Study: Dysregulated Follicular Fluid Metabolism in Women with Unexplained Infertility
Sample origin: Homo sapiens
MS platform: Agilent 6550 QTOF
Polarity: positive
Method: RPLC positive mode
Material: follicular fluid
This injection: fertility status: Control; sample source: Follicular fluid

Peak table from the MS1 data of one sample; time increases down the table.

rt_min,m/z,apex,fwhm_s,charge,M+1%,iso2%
18.58,133.0630,4.1e2,32,-,-,-
18.58,360.9256,4.0e2,21,-,-,-
18.58,360.8657,3.9e2,37,-,-,-
18.58,279.2271,3.9e2,26,-,-,-
18.58,177.9343,3.2e2,16,-,-,-
18.60,173.0114,1.0e3,16,-,-,-
18.60,215.0551,7.8e2,43,-,-,-
18.60,101.0798,6.9e2,43,-,-,-
18.60,169.0479,6.4e2,42,-,-,-
18.60,164.0475,5.3e2,19,-,-,-
18.60,243.1029,4.8e2,9,-,-,-
18.60,101.0585,4.6e2,16,-,-,-
18.60,145.1001,4.0e2,13,-,-,-
18.60,129.0900,3.8e2,13,-,-,-
18.60,209.1499,3.6e2,18,-,-,-
18.60,174.9514,3.3e2,29,-,-,-
18.60,225.9555,3.2e2,13,-,-,-
18.62,189.0337,1.1e3,25,-,-,-
18.62,153.0536,7.3e2,18,-,-,-
18.62,256.0458,6.8e2,33,-,-,-
18.62,232.0366,6.4e2,187,-,-,-
18.62,241.0080,5.3e2,41,-,-,-
18.62,138.0234,4.9e2,53,-,-,-
18.62,195.0042,4.9e2,27,-,-,-
18.62,196.8576,4.5e2,37,-,-,-
18.62,231.0858,4.1e2,22,-,-,-
18.62,131.0839,3.6e2,8,-,-,-
18.66,135.0514,2.5e3,59,-,-,-
18.66,310.9393,1.1e3,98,-,-,-
18.66,253.0074,8.3e2,65,-,-,-
18.66,160.9718,4.7e2,46,-,-,-
18.66,100.5311,4.6e2,23,-,-,-
18.66,254.0832,3.9e2,47,-,-,-
18.66,383.3252,3.1e2,27,-,-,-
18.72,378.9362,9.0e2,72,-,-,-
18.72,120.0294,4.4e2,28,-,-,-
18.72,174.1091,4.4e2,41,-,-,-
18.78,172.0139,1.8e3,75,-,-,-
18.78,115.0518,6.3e2,57,-,-,-
18.78,253.0114,5.9e2,12,-,-,-
18.78,137.1299,5.9e2,82,-,-,-
18.78,119.8930,5.6e2,45,-,-,-
18.78,259.0789,5.5e2,48,-,-,-
18.78,236.0667,5.4e2,34,-,-,-
18.78,171.0562,4.9e2,15,-,-,-
18.78,144.9796,4.8e2,12,-,-,-
18.78,322.0437,4.4e2,94,-,-,-
18.78,216.0221,3.4e2,12,-,-,-
18.79,112.9760,1.5e3,76,-,-,-
18.79,116.1052,4.2e2,17,-,-,-
18.79,197.0739,4.2e2,23,-,-,-
18.81,259.0531,1.8e3,95,-,-,-
18.81,133.9697,1.2e3,37,-,-,-
18.81,132.8997,7.7e2,67,-,-,-
18.81,148.0580,4.2e2,17,-,-,-
18.81,333.1006,3.9e2,11,-,-,-
18.81,242.8691,3.5e2,29,-,-,-
18.81,183.0046,3.3e2,15,-,-,-
18.83,262.9268,7.5e2,129,-,-,-
18.83,312.9366,6.9e2,138,-,-,-
18.83,306.7605,6.0e2,71,-,-,-
18.83,150.0539,5.8e2,122,-,-,-
18.83,175.1152,4.7e2,12,-,-,-
18.83,199.9748,4.5e2,44,-,-,-
18.83,178.9749,4.3e2,24,-,-,-
18.83,281.2431,4.1e2,94,-,-,-
18.83,165.1239,3.1e2,20,-,-,-
18.83,285.0543,3.0e2,13,-,-,-
18.89,101.0182,1.4e3,49,-,-,-
18.89,157.0502,8.9e2,134,-,-,-
18.89,227.0130,5.8e2,62,-,-,-
18.89,169.0496,5.4e2,38,-,-,-
18.89,246.0734,5.3e2,147,-,-,-
18.94,173.0495,1.5e3,35,-,-,-
18.94,172.0026,1.0e3,31,-,-,-
18.94,182.0610,6.9e2,67,-,-,-
18.94,131.9843,5.6e2,22,-,-,-
18.94,133.1003,4.8e2,13,-,-,-
18.94,332.9342,4.6e2,10,-,-,-
18.94,150.0728,4.5e2,18,-,-,-
18.94,248.9814,3.8e2,10,-,-,-
18.95,211.0574,6.5e2,80,-,-,-
18.95,165.0165,4.4e2,56,-,-,-
18.95,180.9496,4.4e2,15,-,-,-
18.95,360.8650,4.1e2,20,-,-,-
18.95,216.0252,3.5e2,20,-,-,-
18.95,196.0877,3.2e2,13,-,-,-
18.97,109.0386,1.0e3,77,-,-,-
18.97,256.0429,7.4e2,19,-,-,-
18.97,148.0016,6.3e2,46,-,-,-
18.97,267.0739,5.7e2,61,-,-,-
18.97,141.0882,5.6e2,66,-,-,-
18.97,281.0885,4.5e2,34,-,-,-
18.97,185.9938,4.0e2,49,-,-,-
18.97,172.9536,3.9e2,20,-,-,-
18.99,179.0222,1.9e3,143,-,-,-
18.99,154.0461,8.8e2,102,-,-,-
18.99,207.0958,6.2e2,24,-,-,-
18.99,169.0840,6.0e2,81,-,-,-
18.99,312.7682,4.9e2,36,-,-,-
18.99,428.9187,4.5e2,91,-,-,-
18.99,166.0838,4.5e2,100,-,-,-
18.99,210.0758,3.6e2,13,-,-,-
19.00,252.8981,9.6e2,88,-,-,-
19.00,171.0595,7.1e2,38,-,-,-
19.00,204.8852,6.0e2,100,-,-,-
19.00,117.0691,5.0e2,16,-,-,-
19.00,284.9303,5.0e2,70,-,-,-
19.00,158.0166,4.6e2,11,-,-,-
19.00,122.0948,4.5e2,15,-,-,-
19.00,255.1035,4.5e2,11,-,-,-
19.00,105.0309,3.8e2,12,-,-,-
19.00,261.1270,3.2e2,24,-,-,-
19.00,251.0877,3.1e2,5,-,-,-
19.02,173.0089,9.7e2,24,-,-,-
19.02,370.8772,6.8e2,100,-,-,-
19.02,116.0096,5.8e2,89,-,-,-
19.02,164.9253,5.2e2,14,-,-,-
19.02,286.9302,4.4e2,26,-,-,-
19.02,205.0369,4.2e2,19,-,-,-
19.02,107.0231,3.1e2,15,-,-,-
19.07,146.0603,1.2e3,10,-,-,-
19.07,199.0855,7.8e2,82,-,-,-
19.07,215.0136,5.7e2,15,-,-,-
19.07,275.9764,5.2e2,23,-,-,-
19.07,174.0714,5.0e2,12,-,-,-
19.07,131.0128,4.7e2,20,-,-,-
19.07,140.9855,4.0e2,21,-,-,-
19.07,133.0611,3.2e2,11,-,-,-
19.11,189.0645,5.8e2,22,-,-,-
19.11,301.9625,4.8e2,99,-,-,-
19.11,243.0810,3.3e2,18,-,-,-
19.13,189.0347,1.2e3,12,-,-,-
19.13,235.0705,7.1e2,89,-,-,-
19.13,153.0679,5.2e2,18,-,-,-
19.13,267.0792,4.7e2,23,-,-,-
19.13,131.9857,4.4e2,8,-,-,-
19.13,206.0985,4.2e2,92,-,-,-
19.13,238.9897,4.2e2,64,-,-,-
19.13,106.0632,4.1e2,15,-,-,-
19.13,242.8689,3.9e2,16,-,-,-
19.13,244.8664,3.8e2,39,-,-,-
19.13,156.0089,3.7e2,32,-,-,-
19.13,147.9461,3.6e2,38,-,-,-
19.15,254.8951,5.7e2,126,-,-,-
19.15,195.0030,5.2e2,33,-,-,-
19.15,923.0026,3.8e2,81,-,-,-
19.15,101.0586,3.1e2,11,-,-,-
19.16,192.9272,9.6e2,124,-,-,-
19.16,118.0633,9.5e2,45,-,-,-
19.16,197.0765,6.1e2,21,-,-,-
19.16,178.1058,4.4e2,22,-,-,-
19.16,236.0698,4.1e2,20,-,-,-
19.16,364.7177,3.6e2,16,-,-,-
19.18,141.0368,1.2e3,14,-,-,-
19.18,201.0701,8.3e2,48,-,-,-
19.18,229.0663,4.8e2,20,-,-,-
19.18,155.0673,4.5e2,35,-,-,-
19.18,165.1242,4.3e2,29,-,-,-
19.18,120.0302,4.0e2,33,-,-,-
19.18,271.0554,3.6e2,34,-,-,-
19.18,135.9671,3.6e2,45,-,-,-
19.18,224.9978,3.4e2,24,-,-,-
19.18,362.6955,3.3e2,14,-,-,-
19.20,161.0563,8.7e2,9,-,-,-
19.20,277.9736,7.3e2,100,-,-,-
19.20,215.0554,6.6e2,48,-,-,-
19.20,143.9570,4.8e2,41,-,-,-
19.20,190.1224,4.7e2,59,-,-,-
19.20,159.0670,4.6e2,21,-,-,-
19.20,115.9564,3.9e2,9,-,-,-
19.20,191.1027,3.8e2,23,-,-,-
19.20,334.9433,3.8e2,22,-,-,-
19.20,125.0396,3.3e2,11,-,-,-
19.20,150.0897,3.0e2,11,-,-,-
19.21,171.0982,3.7e2,6,-,-,-
19.25,181.0135,1.0e3,168,-,-,-
19.25,120.0882,9.8e2,143,-,-,-
19.25,194.8562,5.6e2,149,-,-,-
19.25,144.0402,4.8e2,11,-,-,-
19.25,259.0796,4.3e2,11,-,-,-
19.25,360.8671,3.3e2,29,-,-,-
19.25,428.9190,3.0e2,31,-,-,-
19.31,215.0864,6.9e2,25,-,-,-
19.31,133.0407,6.3e2,23,-,-,-
19.31,231.0812,5.5e2,49,-,-,-
19.31,146.0888,5.3e2,46,-,-,-
19.31,123.0031,4.5e2,14,-,-,-
19.31,223.1288,4.4e2,26,-,-,-
19.31,100.9548,4.2e2,13,-,-,-
19.31,242.9201,3.7e2,25,-,-,-
19.35,108.0433,1.9e3,174,-,-,-
19.35,146.0587,1.1e3,23,-,-,-
19.35,189.0324,1.1e3,93,-,-,-
19.35,189.0175,8.6e2,15,-,-,-
19.35,101.9926,6.4e2,24,-,-,-
19.35,285.2931,5.4e2,17,-,-,-
19.35,161.0927,4.3e2,31,-,-,-
19.35,114.9659,3.9e2,11,-,-,-
19.35,174.9508,3.7e2,28,-,-,-
19.35,129.0658,3.5e2,16,-,-,-
19.35,214.0775,3.4e2,5,-,-,-
19.37,239.0283,1.1e3,44,-,-,-
19.37,169.0139,5.5e2,23,-,-,-
19.37,148.0005,5.5e2,21,-,-,-
19.37,317.2385,5.1e2,71,-,-,-
19.37,101.0784,5.0e2,20,-,-,-
19.37,343.9629,4.8e2,23,-,-,-
19.37,302.9577,4.4e2,34,-,-,-
19.37,326.9588,3.8e2,17,-,-,-
19.39,133.9727,1.1e3,19,-,-,-
19.39,161.0552,6.7e2,16,-,-,-
19.39,183.9110,4.8e2,33,-,-,-
19.40,173.0095,9.5e2,70,-,-,-
19.40,136.0385,7.4e2,15,-,-,-
19.40,250.9813,7.2e2,192,-,-,-
19.40,158.0148,5.3e2,35,-,-,-
19.40,209.1502,4.3e2,20,-,-,-
19.40,234.0759,4.0e2,36,-,-,-
19.40,358.8693,3.7e2,15,-,-,-
19.40,140.9891,3.0e2,15,-,-,-
19.46,192.0139,1.2e3,213,-,-,-
19.46,191.9374,7.3e2,138,-,-,-
19.46,153.0534,5.1e2,13,-,-,-
19.46,229.0649,4.9e2,34,-,-,-
19.46,103.9536,4.3e2,25,-,-,-
19.46,116.9703,3.9e2,37,-,-,-
19.46,300.8273,3.9e2,15,-,-,-
19.46,170.0470,3.3e2,15,-,-,-
19.46,256.8170,3.1e2,30,-,-,-
19.51,236.1451,7.3e2,58,-,-,-
19.51,100.0512,4.5e2,32,-,-,-
19.51,138.0240,4.4e2,11,-,-,-
19.51,106.0632,3.9e2,13,-,-,-
19.51,132.0193,3.0e2,15,-,-,-
19.52,128.0706,1.0e3,77,-,-,-
19.52,178.0698,9.4e2,19,-,-,-
19.52,188.0662,7.9e2,39,-,-,-
19.52,282.0789,6.3e2,53,-,-,-
19.52,215.0142,4.6e2,35,-,-,-
19.52,198.0526,4.2e2,13,-,-,-
19.52,318.2502,3.8e2,33,-,-,-
19.52,101.0584,3.6e2,52,-,-,-
19.57,133.0743,6.2e2,20,-,-,-
19.57,241.0078,5.2e2,61,-,-,-
19.57,360.6991,4.1e2,98,-,-,-
19.57,160.0936,3.6e2,21,-,-,-
19.57,318.0070,3.1e2,20,-,-,-
19.58,173.0496,1.2e3,33,-,-,-
19.58,252.1062,4.6e2,19,-,-,-
19.58,149.9970,3.9e2,31,-,-,-
19.58,124.0826,3.2e2,16,-,-,-
19.60,173.0479,1.4e3,102,-,-,-
19.60,131.9825,6.4e2,21,-,-,-
19.60,211.0843,5.1e2,15,-,-,-
19.60,137.1301,5.0e2,113,-,-,-
19.60,184.9855,4.0e2,16,-,-,-
19.60,143.1046,3.5e2,8,-,-,-
19.64,172.0026,1.2e3,11,-,-,-
19.64,259.0519,1.1e3,85,-,-,-
19.64,221.0756,5.9e2,21,-,-,-
19.64,171.9795,5.3e2,78,-,-,-
19.64,267.0795,5.1e2,13,-,-,-
19.64,164.0673,4.5e2,18,-,-,-
19.64,144.0404,4.5e2,20,-,-,-
19.64,252.7964,4.1e2,34,-,-,-
19.64,140.9608,3.6e2,26,-,-,-
19.64,126.9661,3.6e2,54,-,-,-
19.70,128.0570,9.2e2,48,-,-,-
19.70,158.0710,7.0e2,162,-,-,-
19.70,157.9696,5.8e2,47,-,-,-
19.70,182.0757,4.0e2,12,-,-,-
19.71,237.0638,4.7e2,13,-,-,-
19.71,242.8696,4.6e2,15,-,-,-
19.71,333.0996,4.6e2,64,-,-,-
19.71,334.9059,3.8e2,23,-,-,-
19.73,141.0368,9.7e2,18,-,-,-
19.73,134.0596,5.8e2,41,-,-,-
19.73,265.0600,4.8e2,18,-,-,-
19.77,161.0687,6.1e2,49,-,-,-
19.77,158.0175,5.6e2,19,-,-,-
19.77,207.0595,5.1e2,48,-,-,-
19.77,190.0668,4.5e2,14,-,-,-
19.77,343.9631,4.1e2,18,-,-,-
19.77,243.0789,3.9e2,19,-,-,-
19.77,216.0225,3.5e2,15,-,-,-
19.77,149.1295,3.5e2,12,-,-,-
19.77,190.0448,3.2e2,22,-,-,-
19.79,121.0993,6.1e2,213,-,-,-
19.79,111.9822,5.3e2,75,-,-,-
19.79,207.1345,5.0e2,50,-,-,-
19.79,171.0988,3.8e2,21,-,-,-
19.79,147.9801,3.7e2,15,-,-,-
19.82,199.9742,5.4e2,37,-,-,-
19.82,236.0704,4.1e2,20,-,-,-
19.82,219.0177,3.8e2,15,-,-,-
19.82,182.9826,3.0e2,18,-,-,-
19.88,132.8997,6.0e2,36,-,-,-
19.88,206.0989,4.5e2,73,-,-,-
19.88,255.1026,4.5e2,48,-,-,-
19.88,148.0937,4.2e2,104,-,-,-
19.91,171.0574,6.7e2,69,-,-,-
19.91,188.0660,5.8e2,24,-,-,-
19.91,197.1153,4.2e2,24,-,-,-
19.91,102.0535,4.1e2,52,-,-,-
19.91,286.9302,3.8e2,37,-,-,-
19.91,265.2491,3.2e2,7,-,-,-
19.93,209.1136,6.1e2,90,-,-,-
19.93,251.0877,4.1e2,23,-,-,-
19.93,213.0663,3.6e2,7,-,-,-
19.95,119.0574,8.8e2,15,-,-,-
19.95,133.0144,4.8e2,26,-,-,-
19.95,281.0884,4.4e2,28,-,-,-
19.95,133.0601,4.1e2,12,-,-,-
19.96,195.0037,3.9e2,51,-,-,-
19.96,100.5306,3.8e2,14,-,-,-
19.98,112.9668,9.8e2,38,-,-,-
19.98,227.0737,7.0e2,153,-,-,-
19.98,143.0685,5.3e2,13,-,-,-
19.98,221.0737,4.9e2,32,-,-,-
19.98,253.2128,3.2e2,37,-,-,-
20.02,189.0639,5.8e2,49,-,-,-
20.02,198.0941,5.0e2,22,-,-,-
20.02,165.0168,4.3e2,40,-,-,-
20.02,267.0772,4.1e2,17,-,-,-
20.02,357.0560,3.8e2,62,-,-,-
20.02,149.9975,3.5e2,23,-,-,-
20.07,203.0457,6.6e2,69,-,-,-
20.07,190.0472,3.7e2,32,-,-,-
20.11,199.0896,6.2e2,50,-,-,-
20.11,191.1024,4.5e2,37,-,-,-
20.11,225.1446,3.4e2,19,-,-,-
20.15,199.0854,6.1e2,24,-,-,-
20.15,129.9694,6.0e2,69,-,-,-
20.15,275.9769,4.1e2,52,-,-,-
20.15,225.0635,3.9e2,32,-,-,-
20.15,484.6289,3.8e2,86,-,-,-
20.15,301.9610,3.7e2,23,-,-,-
20.16,120.0495,1.1e3,99,-,-,-
20.16,215.0865,6.7e2,29,-,-,-
20.16,182.0617,5.2e2,20,-,-,-
20.16,102.9680,4.3e2,19,-,-,-
20.16,106.0841,3.4e2,9,-,-,-
20.16,145.1017,3.4e2,30,-,-,-
20.18,156.0994,7.9e2,79,-,-,-
20.18,100.9547,5.3e2,38,-,-,-
20.18,144.9792,4.7e2,21,-,-,-
20.18,360.8653,3.2e2,24,-,-,-
20.22,147.0522,1.7e3,92,-,-,-
20.22,118.0637,9.4e2,66,-,-,-
20.22,159.0690,6.7e2,25,-,-,-
20.22,153.0677,6.6e2,27,-,-,-
20.22,155.1046,5.6e2,70,-,-,-
20.22,178.9923,5.0e2,32,-,-,-
20.26,169.0500,5.5e2,64,-,-,-
20.26,175.1145,5.3e2,121,-,-,-
20.26,334.9442,4.6e2,57,-,-,-
20.30,128.0689,9.0e2,67,-,-,-
20.30,207.1347,4.3e2,54,-,-,-
20.30,312.3216,4.2e2,67,-,-,-
20.30,251.0872,4.0e2,35,-,-,-
20.30,174.1268,3.1e2,28,-,-,-
20.34,161.0567,9.7e2,22,-,-,-
20.34,149.9410,6.0e2,55,-,-,-
20.34,237.0646,4.6e2,14,-,-,-
20.34,252.1049,4.5e2,20,-,-,-
20.34,128.1415,3.8e2,32,-,-,-
20.34,103.0530,3.8e2,72,-,-,-
20.34,510.8319,3.4e2,57,-,-,-
20.34,261.1279,3.0e2,32,-,-,-
20.36,138.0233,5.8e2,25,-,-,-
20.36,229.0674,4.8e2,24,-,-,-
20.36,328.9537,3.7e2,22,-,-,-
20.36,160.9706,3.4e2,23,-,-,-
20.36,198.1209,3.2e2,17,-,-,-
20.36,270.9137,3.1e2,14,-,-,-
20.37,178.1050,6.7e2,33,-,-,-
20.37,200.9979,6.2e2,13,-,-,-
20.37,133.0624,5.4e2,21,-,-,-
20.37,229.0639,4.9e2,34,-,-,-
20.37,114.9651,3.9e2,15,-,-,-
20.41,164.0487,8.8e2,23,-,-,-
20.41,145.0728,8.1e2,339,-,-,-
20.41,157.9732,7.0e2,33,-,-,-
20.41,188.0647,6.3e2,15,-,-,-
20.41,146.0890,4.9e2,19,-,-,-
20.41,322.0430,4.4e2,47,-,-,-
20.46,137.0348,1.1e3,18,-,-,-
20.46,158.0723,6.9e2,24,-,-,-
20.46,131.9813,5.8e2,37,-,-,-
20.46,197.0719,4.5e2,10,-,-,-
20.46,216.0229,4.2e2,12,-,-,-
20.46,109.0256,4.2e2,56,-,-,-
20.46,161.0922,3.8e2,18,-,-,-
20.46,135.9694,3.4e2,18,-,-,-
20.46,482.6313,3.3e2,15,-,-,-
20.50,134.0590,6.8e2,47,-,-,-
20.50,236.0657,4.9e2,20,-,-,-
20.50,159.0744,4.4e2,26,-,-,-
20.50,223.1293,3.7e2,15,-,-,-
